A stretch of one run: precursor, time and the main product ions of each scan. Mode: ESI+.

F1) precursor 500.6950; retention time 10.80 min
[144.036   3% | 195.114   3% | 236.113   13% | 291.158   6% | 335.159   3% | 359.231   7% | 375.321   10% | 376.299   2% | 384.209   2% | 438.035   2% | 468.221   8% | 469.397   3% | 472.412   5% | 481.217   4% | 482.359   100% | 483.365   29% | 484.330   6% | 485.264   24%]

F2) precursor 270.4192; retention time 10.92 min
[102.115   33% | 110.009   2% | 142.145   2% | 158.150   100% | 159.205   6% | 200.931   2% | 214.191   20% | 222.960   2% | 251.066   2%]

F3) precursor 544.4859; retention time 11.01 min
[157.036   7% | 175.103   10% | 215.201   6% | 239.200   7% | 269.145   6% | 377.313   100% | 378.302   36% | 382.306   6% | 393.333   26% | 411.288   15% | 412.268   12% | 463.199   41% | 464.277   15% | 465.195   18% | 480.138   6% | 526.271   19% | 527.266   7% | 529.136   7%]

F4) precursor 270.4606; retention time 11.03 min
[102.118   33% | 109.070   14% | 129.116   8% | 158.183   100% | 163.120   8% | 185.185   9% | 195.139   7% | 213.046   9% | 214.089   15% | 214.261   10% | 223.069   8% | 227.109   24% | 228.143   9% | 233.098   6% | 251.126   28% | 253.184   16% | 255.081   7% | 263.140   11%]

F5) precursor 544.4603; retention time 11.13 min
[255.114   17% | 329.315   15% | 377.345   100% | 378.299   21% | 393.266   29% | 411.247   16% | 433.219   18% | 463.219   58% | 465.218   17% | 471.269   15% | 484.202   26% | 499.285   24% | 500.150   21% | 525.098   32% | 525.399   42% | 526.251   69% | 527.377   35% | 528.358   19%]

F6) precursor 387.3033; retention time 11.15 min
[217.246   6% | 273.210   7% | 275.168   100% | 276.116   13% | 310.016   7% | 314.382   9% | 324.241   20% | 340.212   10% | 341.219   7% | 345.165   11% | 357.346   8% | 358.319   7% | 367.273   17% | 367.440   7% | 367.839   7% | 369.069   14% | 369.356   10% | 371.145   12%]

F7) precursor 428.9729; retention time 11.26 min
[159.098   4% | 215.099   6% | 223.102   6% | 284.197   5% | 285.147   15% | 297.161   4% | 301.181   4% | 303.163   9% | 307.248   6% | 311.291   100% | 339.136   8% | 367.215   4% | 381.212   4% | 391.395   4% | 398.132   4% | 409.270   44% | 410.336   18% | 411.307   8%]

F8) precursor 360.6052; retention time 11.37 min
[261.934   5% | 268.303   100% | 269.312   16% | 341.334   9% | 341.937   30%]

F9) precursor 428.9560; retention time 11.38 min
[147.115   5% | 215.135   8% | 285.165   14% | 301.287   9% | 303.191   24% | 304.234   6% | 311.296   100% | 312.203   8% | 324.385   7% | 329.116   7% | 339.184   21% | 392.275   5% | 393.298   6% | 398.093   8% | 409.282   67% | 410.278   23% | 411.308   28% | 412.267   6%]

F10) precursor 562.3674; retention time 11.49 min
[333.076   11% | 335.059   37% | 336.070   14% | 372.022   15% | 373.074   15% | 398.063   15% | 420.171   12% | 438.115   93% | 443.245   14% | 459.205   100% | 460.225   34% | 461.200   11% | 478.131   13% | 492.139   37% | 527.403   47% | 528.304   11% | 544.190   53% | 545.201   22%]

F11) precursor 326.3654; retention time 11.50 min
[102.057   21% | 186.225   100% | 191.116   19% | 198.959   17% | 214.116   20% | 215.038   14% | 231.084   15% | 255.170   13% | 261.206   19% | 262.991   14% | 269.156   23% | 280.031   21% | 295.179   14% | 304.929   13% | 307.106   34% | 308.211   28% | 309.125   21% | 310.225   15%]

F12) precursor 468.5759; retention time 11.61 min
[311.309   23% | 312.324   6% | 328.323   8% | 368.330   100% | 369.365   23% | 370.328   3%]

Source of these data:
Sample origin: Fungi
Instrument: amaZon X
Preparation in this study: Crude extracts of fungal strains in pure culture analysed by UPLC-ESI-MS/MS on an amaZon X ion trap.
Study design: Crude extracts of many fungal strains isolated from plant root endosphere were profiled by UPLC-ESI-MS/MS for chemotaxonomy. Each run is a different strain in pure culture.
Sample: setting: root endosphere isolate; method: UPLC-ESI-MS/MS, amaZon X; material: crude extract of pure fungal culture
Dataset: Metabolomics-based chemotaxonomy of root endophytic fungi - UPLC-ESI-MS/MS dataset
